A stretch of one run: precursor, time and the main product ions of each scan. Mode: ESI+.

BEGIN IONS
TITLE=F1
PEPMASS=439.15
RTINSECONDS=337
182.63 4
210.78 63
228.16 1
228.98 20
282.15 1
295.61 2
323.95 100
324.87 2
326.01 84
340.27 1
341.96 19
350.31 1
415.92 4
420.98 13
439.18 7
END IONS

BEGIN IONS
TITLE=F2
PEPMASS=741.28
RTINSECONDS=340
229.92 4
256.96 2
336.95 4
365.01 21
424.81 4
440.16 2
467.01 11
484.09 35
494.11 7
497.13 5
512.12 100
577.10 5
594.07 16
609.12 3
627.18 4
706.29 3
723.29 4
724.20 63
END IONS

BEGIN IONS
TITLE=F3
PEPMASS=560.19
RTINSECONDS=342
216.90 5
243.88 3
244.90 55
270.27 3
298.15 3
315.87 17
374.02 4
384.94 5
391.98 100
413.03 9
417.98 3
425.11 3
471.72 3
478.39 3
488.96 3
527.72 3
541.35 3
542.13 7
END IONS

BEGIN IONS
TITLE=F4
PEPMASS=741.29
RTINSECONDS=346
229.96 5
337.02 8
365.02 26
387.07 4
424.96 3
439.00 3
467.17 9
484.11 48
494.18 6
497.02 5
512.11 100
577.20 4
594.21 16
609.18 9
626.79 4
654.11 3
723.46 7
724.24 76
END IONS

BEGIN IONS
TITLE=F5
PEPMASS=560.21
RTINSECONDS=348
216.97 4
244.91 54
297.92 2
315.87 27
317.12 2
334.52 3
358.39 2
363.58 3
391.96 100
392.98 7
412.80 4
428.94 2
443.02 2
489.00 7
491.63 2
499.20 3
510.58 2
541.98 8
END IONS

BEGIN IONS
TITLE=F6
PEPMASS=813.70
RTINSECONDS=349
244.93 20
268.82 30
324.35 35
382.72 35
389.89 47
406.20 35
420.89 54
497.28 21
648.98 32
681.12 45
687.79 94
697.95 74
698.76 42
700.08 38
701.31 100
776.32 43
794.41 43
803.06 35
END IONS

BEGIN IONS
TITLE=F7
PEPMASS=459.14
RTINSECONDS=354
168.90 2
196.84 23
262.98 18
293.91 1
360.06 100
362.03 2
397.99 1
441.07 4
END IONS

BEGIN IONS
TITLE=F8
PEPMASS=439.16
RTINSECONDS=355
125.80 1
182.82 8
210.77 60
228.98 22
254.92 1
293.05 2
295.80 3
307.96 2
323.92 100
325.39 2
326.04 74
342.02 7
420.99 3
439.00 2
END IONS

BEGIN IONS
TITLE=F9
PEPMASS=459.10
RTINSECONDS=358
168.92 5
196.82 28
262.99 17
293.89 3
341.04 2
359.40 4
360.04 100
412.83 1
441.23 6
END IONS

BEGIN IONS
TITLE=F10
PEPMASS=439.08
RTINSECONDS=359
153.91 1
182.82 7
210.82 71
228.96 21
295.84 4
306.09 2
308.02 2
323.18 7
323.92 100
324.63 2
325.98 87
341.99 6
370.00 1
393.05 2
409.34 2
417.23 1
421.13 4
438.76 3
END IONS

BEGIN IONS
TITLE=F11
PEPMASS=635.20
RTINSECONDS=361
243.89 3
267.88 2
295.88 8
308.22 3
313.99 43
338.32 3
340.89 3
405.80 4
418.86 5
427.03 30
487.97 6
497.58 3
518.02 3
536.91 2
571.13 10
599.05 4
617.11 100
630.05 3
END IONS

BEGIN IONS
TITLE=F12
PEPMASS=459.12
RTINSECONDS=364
168.86 4
196.83 29
262.94 18
293.95 4
358.50 1
360.04 100
413.09 1
441.05 2
END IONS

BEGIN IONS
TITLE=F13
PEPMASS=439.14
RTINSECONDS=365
154.52 1
167.00 1
182.71 8
210.18 3
210.82 80
226.64 4
228.90 16
295.90 5
307.96 1
322.97 1
323.93 100
325.22 1
326.00 96
341.91 3
353.63 1
359.42 1
360.34 1
421.01 2
END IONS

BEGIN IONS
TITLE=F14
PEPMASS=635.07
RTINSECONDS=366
217.01 3
277.11 3
295.99 11
313.97 32
363.91 2
391.04 6
409.00 3
414.76 3
418.90 4
427.09 34
487.88 2
511.95 3
571.15 4
585.54 4
591.06 5
595.40 3
598.94 8
617.14 100
END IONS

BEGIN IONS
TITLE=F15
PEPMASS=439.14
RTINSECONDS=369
182.85 5
210.82 73
226.79 2
228.90 22
295.89 3
307.92 2
323.32 4
323.94 89
325.98 100
337.05 1
341.86 3
392.35 1
393.05 4
395.19 1
410.89 2
421.09 4
END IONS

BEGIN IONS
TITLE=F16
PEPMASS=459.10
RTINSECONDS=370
168.81 4
196.79 24
263.02 21
293.91 3
343.77 1
360.05 100
413.02 2
440.99 3
END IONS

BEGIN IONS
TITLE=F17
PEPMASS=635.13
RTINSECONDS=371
243.82 2
295.90 10
313.96 38
320.70 1
341.08 2
390.90 5
391.84 4
408.99 3
418.85 4
427.04 26
461.52 2
487.94 6
523.47 2
534.13 1
573.09 2
589.10 1
599.19 8
617.15 100
END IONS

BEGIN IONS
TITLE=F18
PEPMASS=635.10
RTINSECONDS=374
295.29 2
296.05 8
313.99 41
328.01 2
390.97 3
409.11 2
418.88 8
422.39 1
427.03 27
460.62 2
487.68 11
488.29 2
534.09 3
548.25 1
571.42 2
591.12 2
598.98 4
617.10 100
END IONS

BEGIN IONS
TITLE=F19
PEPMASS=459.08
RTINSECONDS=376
168.80 5
196.83 22
262.93 14
293.87 4
360.02 100
441.06 1
END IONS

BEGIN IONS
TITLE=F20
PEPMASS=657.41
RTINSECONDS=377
336.17 2
362.27 1
441.14 1
449.14 4
459.22 3
510.21 2
538.13 5
539.14 1
542.13 1
543.77 1
556.27 77
557.27 7
595.38 25
596.39 2
613.36 16
639.31 41
640.28 4
657.29 100
END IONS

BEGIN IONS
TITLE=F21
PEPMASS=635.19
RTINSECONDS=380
216.90 1
295.96 5
313.99 42
391.03 3
407.08 1
409.14 2
419.01 8
427.03 28
487.90 10
545.10 1
571.01 2
589.05 4
599.07 7
617.12 100
END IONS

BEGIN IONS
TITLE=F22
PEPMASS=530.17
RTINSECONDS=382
154.74 9
216.81 11
228.87 33
244.84 13
267.90 8
285.87 51
301.82 18
364.94 8
371.08 7
376.09 30
383.07 100
393.10 26
399.05 16
417.13 18
443.19 9
484.13 20
493.77 9
512.03 83
END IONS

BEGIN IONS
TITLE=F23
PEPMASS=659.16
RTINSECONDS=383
226.88 11
228.88 7
315.95 13
343.98 100
374.01 6
450.16 5
491.05 78
542.12 12
557.23 34
558.31 17
596.54 7
597.29 7
613.15 5
615.14 8
640.29 17
641.26 16
657.36 5
659.28 12
END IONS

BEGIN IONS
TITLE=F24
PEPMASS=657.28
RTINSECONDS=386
335.95 4
362.04 1
449.24 2
459.23 1
510.15 2
538.07 7
555.70 4
556.30 100
595.31 41
613.22 20
627.96 2
628.88 2
639.24 42
657.25 85
END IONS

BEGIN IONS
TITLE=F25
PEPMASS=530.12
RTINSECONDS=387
154.67 12
216.78 8
228.96 49
244.85 25
251.96 6
267.77 9
285.97 91
301.97 27
370.94 8
376.04 30
383.08 77
393.03 34
398.95 7
417.03 18
443.14 16
484.13 25
511.13 6
512.09 100
END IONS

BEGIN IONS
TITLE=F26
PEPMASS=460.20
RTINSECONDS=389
168.81 5
196.82 38
197.86 6
263.02 30
264.05 3
294.01 6
359.28 2
360.01 100
361.06 33
441.04 3
442.28 1
END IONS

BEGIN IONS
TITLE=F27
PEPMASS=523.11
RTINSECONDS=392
232.91 6
242.94 1
244.80 7
260.85 33
262.93 25
360.01 12
378.16 1
379.69 1
407.04 1
407.95 100
425.99 5
437.44 1
461.19 2
465.62 2
499.68 1
505.32 3
505.92 1
513.34 2
END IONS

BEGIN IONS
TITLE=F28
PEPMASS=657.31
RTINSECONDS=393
335.96 3
449.21 2
459.23 3
510.18 3
510.89 1
538.20 7
545.45 1
556.24 100
595.31 30
613.32 20
639.28 53
657.26 90
END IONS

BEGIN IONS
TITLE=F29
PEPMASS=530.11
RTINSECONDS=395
154.76 14
228.92 52
244.82 34
267.85 9
285.95 100
301.92 39
337.01 7
364.90 12
371.05 11
376.01 51
383.02 84
393.08 27
399.14 12
417.04 25
443.14 21
484.08 19
495.27 7
512.07 100
END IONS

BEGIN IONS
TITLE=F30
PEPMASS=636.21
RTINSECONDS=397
295.97 4
313.93 19
314.99 10
348.52 3
391.28 4
409.07 3
426.93 13
427.97 21
437.97 4
475.13 3
488.98 3
547.34 2
571.45 5
590.00 6
592.17 3
599.91 4
617.04 25
618.19 100
END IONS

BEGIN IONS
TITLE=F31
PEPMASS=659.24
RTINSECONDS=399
198.86 5
226.82 20
228.80 5
297.99 5
315.95 12
343.96 94
374.06 8
491.10 100
542.10 15
556.23 4
557.23 14
558.25 17
588.06 5
597.35 5
615.18 7
640.36 11
641.25 15
659.41 8
END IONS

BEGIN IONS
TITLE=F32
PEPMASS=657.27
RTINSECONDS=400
336.13 2
449.14 2
459.08 3
538.10 6
556.27 100
595.37 39
613.28 13
621.18 1
633.09 1
639.27 46
657.27 68
END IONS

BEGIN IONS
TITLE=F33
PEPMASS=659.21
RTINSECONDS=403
226.87 24
228.75 6
244.88 5
316.00 13
343.97 98
374.00 5
473.04 5
491.08 100
542.08 14
556.01 5
557.25 9
558.21 13
588.07 6
596.46 3
640.33 9
641.32 12
657.71 4
659.23 4
END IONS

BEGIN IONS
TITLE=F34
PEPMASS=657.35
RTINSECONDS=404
336.13 4
449.09 2
459.15 4
538.06 8
556.29 90
595.23 22
613.24 19
621.22 3
639.24 43
640.21 1
657.31 100
END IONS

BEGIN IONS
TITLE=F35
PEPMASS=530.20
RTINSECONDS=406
154.86 19
216.89 13
228.99 69
244.86 32
267.80 10
268.96 9
285.91 84
302.02 35
365.00 14
370.97 20
376.07 60
383.08 100
393.09 39
398.89 26
417.12 23
443.07 38
484.13 20
512.05 97
END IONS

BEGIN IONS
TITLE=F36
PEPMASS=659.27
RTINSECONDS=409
226.85 21
228.91 6
244.90 5
315.98 12
343.96 100
373.96 6
491.08 83
538.81 4
542.02 15
557.15 9
558.25 9
588.18 6
596.21 7
597.40 6
613.18 5
640.54 7
641.34 13
659.39 6
END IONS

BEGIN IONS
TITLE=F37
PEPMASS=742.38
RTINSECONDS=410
230.06 5
365.03 10
467.05 3
467.99 4
484.16 16
485.22 10
496.99 18
512.13 100
513.13 32
594.15 10
595.24 4
609.16 7
627.23 4
706.05 4
707.25 4
723.32 7
724.25 81
725.25 27
END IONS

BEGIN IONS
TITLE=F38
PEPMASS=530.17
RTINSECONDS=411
154.87 15
228.92 49
239.81 6
244.96 16
267.69 8
286.01 100
301.98 33
365.09 9
371.08 16
376.01 34
383.06 87
393.03 26
399.01 20
443.07 13
484.17 19
484.99 6
511.02 9
512.12 84
END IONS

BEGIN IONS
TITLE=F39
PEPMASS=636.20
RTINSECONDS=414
295.86 5
313.99 25
315.02 24
419.40 4
420.13 8
427.24 12
427.88 7
488.03 9
489.00 7
495.64 5
571.14 9
572.23 4
582.57 6
589.83 5
600.04 3
616.41 4
617.19 26
618.18 100
END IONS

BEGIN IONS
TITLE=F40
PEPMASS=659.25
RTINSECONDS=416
226.83 17
228.81 8
244.89 4
315.97 11
343.99 100
374.00 7
491.08 84
524.07 4
542.11 14
557.22 11
558.32 10
588.31 6
613.07 4
614.36 3
615.27 6
640.01 4
641.20 21
659.43 7
END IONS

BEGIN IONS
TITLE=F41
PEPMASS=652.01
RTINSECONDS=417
309.86 36
314.03 70
326.09 21
422.21 22
426.89 57
439.99 100
441.09 22
460.30 33
476.68 32
520.37 75
540.84 33
554.01 57
608.03 41
623.08 41
628.96 93
630.28 37
633.11 44
634.47 92
END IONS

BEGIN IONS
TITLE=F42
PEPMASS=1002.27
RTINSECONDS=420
337.06 11
364.96 20
483.93 9
512.22 8
528.20 9
562.06 10
577.20 16
577.99 8
594.15 35
595.12 41
725.14 7
741.17 15
742.30 22
745.24 7
772.20 20
773.20 52
967.43 8
985.32 100
END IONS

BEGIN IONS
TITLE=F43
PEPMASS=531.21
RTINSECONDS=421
154.65 16
228.97 28
244.81 21
285.93 83
286.98 9
302.01 36
303.07 6
370.98 6
375.96 38
382.99 39
384.05 13
393.04 8
398.97 19
484.23 6
485.18 6
512.12 100
513.11 30
521.20 6
END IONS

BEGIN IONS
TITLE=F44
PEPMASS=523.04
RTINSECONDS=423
216.80 4
232.88 6
244.79 10
260.82 29
262.91 17
272.71 2
310.84 1
359.82 10
380.07 3
407.95 100
408.58 3
425.86 2
433.91 2
439.19 3
486.93 2
503.38 1
504.88 3
513.03 10
END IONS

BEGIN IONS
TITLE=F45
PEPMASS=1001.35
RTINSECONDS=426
336.97 10
364.98 9
382.22 2
390.05 3
512.19 7
528.10 10
577.19 13
594.20 57
609.04 3
630.23 3
724.19 11
741.25 31
744.22 15
772.19 58
821.34 2
887.33 2
983.40 4
984.29 100
END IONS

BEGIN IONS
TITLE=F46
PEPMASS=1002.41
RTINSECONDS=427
337.92 5
364.98 11
366.04 8
527.96 4
577.22 10
578.14 8
594.10 24
595.18 38
741.19 7
742.20 13
744.18 5
745.28 13
755.43 5
772.27 15
773.25 48
870.29 4
984.43 4
985.29 100
END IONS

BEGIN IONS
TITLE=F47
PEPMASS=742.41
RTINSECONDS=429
229.88 11
337.01 7
365.04 9
467.21 9
484.20 23
485.15 13
494.24 6
497.21 8
512.16 100
513.09 39
593.60 7
594.20 6
595.29 8
609.17 5
627.28 6
723.37 10
724.25 92
725.24 31
END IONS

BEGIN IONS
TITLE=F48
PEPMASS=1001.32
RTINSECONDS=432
336.88 5
364.94 14
484.20 4
512.07 5
528.13 13
562.09 5
577.16 22
594.13 61
602.23 4
724.22 8
741.25 25
744.26 21
754.19 3
772.26 65
869.28 6
966.42 6
983.12 6
984.36 100
END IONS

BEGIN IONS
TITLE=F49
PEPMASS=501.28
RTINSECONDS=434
212.93 11
229.30 3
229.97 100
309.41 7
355.34 7
382.88 5
407.98 27
411.86 12
434.84 4
440.19 3
443.15 9
449.91 8
462.09 3
471.09 5
473.31 6
482.96 16
489.30 3
501.11 6
END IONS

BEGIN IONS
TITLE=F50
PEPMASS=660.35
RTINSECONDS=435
199.01 5
226.87 13
229.11 6
316.04 16
326.01 4
343.97 100
344.99 52
374.88 7
491.04 78
492.06 59
542.09 20
543.13 18
559.03 5
588.12 6
589.17 6
613.19 5
641.23 8
642.30 10
END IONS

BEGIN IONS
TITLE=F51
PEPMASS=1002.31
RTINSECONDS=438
338.11 5
366.02 5
511.84 5
513.10 6
528.15 5
577.22 4
578.31 7
594.07 25
595.27 25
725.08 7
741.36 4
742.33 14
745.02 14
772.27 12
773.31 29
888.21 4
984.30 16
985.26 100
END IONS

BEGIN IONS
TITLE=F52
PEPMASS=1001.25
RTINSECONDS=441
337.06 10
365.00 9
370.81 2
476.16 3
484.18 5
512.24 7
528.15 10
577.09 21
594.15 59
724.12 5
740.60 3
741.28 27
744.30 18
754.43 2
772.28 53
869.39 4
983.32 4
984.30 100
END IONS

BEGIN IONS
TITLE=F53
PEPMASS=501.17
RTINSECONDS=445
213.08 7
229.31 5
229.92 100
260.77 4
353.14 4
364.80 3
372.69 25
379.04 3
386.01 2
407.94 28
434.88 9
439.34 3
443.59 7
445.32 2
456.10 13
483.00 3
486.27 10
500.96 4
END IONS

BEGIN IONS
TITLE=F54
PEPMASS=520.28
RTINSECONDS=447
391.61 2
392.36 1
430.24 5
439.11 2
463.16 13
468.72 1
475.88 20
492.60 2
496.71 1
497.87 2
498.77 1
502.87 4
511.85 100
512.93 5
520.28 1
END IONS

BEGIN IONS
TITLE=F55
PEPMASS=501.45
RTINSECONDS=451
165.31 2
212.94 6
229.34 10
230.00 100
230.86 12
352.89 2
364.87 6
395.05 8
407.99 13
430.87 6
435.32 5
436.24 3
452.81 6
457.20 1
475.30 1
482.91 7
484.26 4
501.38 6
END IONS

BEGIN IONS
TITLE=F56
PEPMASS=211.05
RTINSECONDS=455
69.81 18
85.76 2
126.89 2
137.95 8
154.90 11
165.93 5
166.95 3
182.25 2
182.93 100
183.82 1
194.02 20
211.02 16
END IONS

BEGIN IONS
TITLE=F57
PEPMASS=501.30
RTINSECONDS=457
201.80 4
213.18 17
229.98 100
230.78 14
378.35 4
387.08 6
408.09 6
408.87 9
427.15 12
435.53 8
440.16 4
455.09 4
458.10 8
473.00 4
480.02 5
482.17 5
483.18 6
491.54 27
END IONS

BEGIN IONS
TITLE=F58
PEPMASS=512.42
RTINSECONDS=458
216.87 11
244.33 23
260.55 36
283.87 15
382.01 15
383.99 34
422.45 20
430.52 49
454.76 19
467.57 24
468.26 64
484.00 32
489.74 16
491.06 23
494.95 35
495.91 29
498.57 12
503.80 100
END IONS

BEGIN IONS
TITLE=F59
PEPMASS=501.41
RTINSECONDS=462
229.98 100
230.94 19
233.86 4
260.92 9
358.07 4
378.82 8
407.97 7
408.93 4
434.48 5
435.67 15
452.66 6
467.04 4
469.50 11
476.30 8
477.36 12
481.95 5
484.16 9
501.46 6
END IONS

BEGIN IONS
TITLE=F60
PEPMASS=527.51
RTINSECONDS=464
217.91 36
228.16 26
385.17 41
399.62 42
438.08 29
440.07 33
452.37 46
462.01 63
464.72 24
474.36 79
475.22 24
481.08 26
483.63 100
491.37 56
497.00 30
518.11 36
519.58 31
527.54 39
END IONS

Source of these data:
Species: Pseudomonas aeruginosa
Mass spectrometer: LCQ Advantage
Run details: treatment: taurolithocholic acid (TLCA); strain: PA14
Title: Biofilm inhibitor taurolithocholic acid alters colony morphology, specialized metabolism, and virulence of Pseudomonas aeruginosa
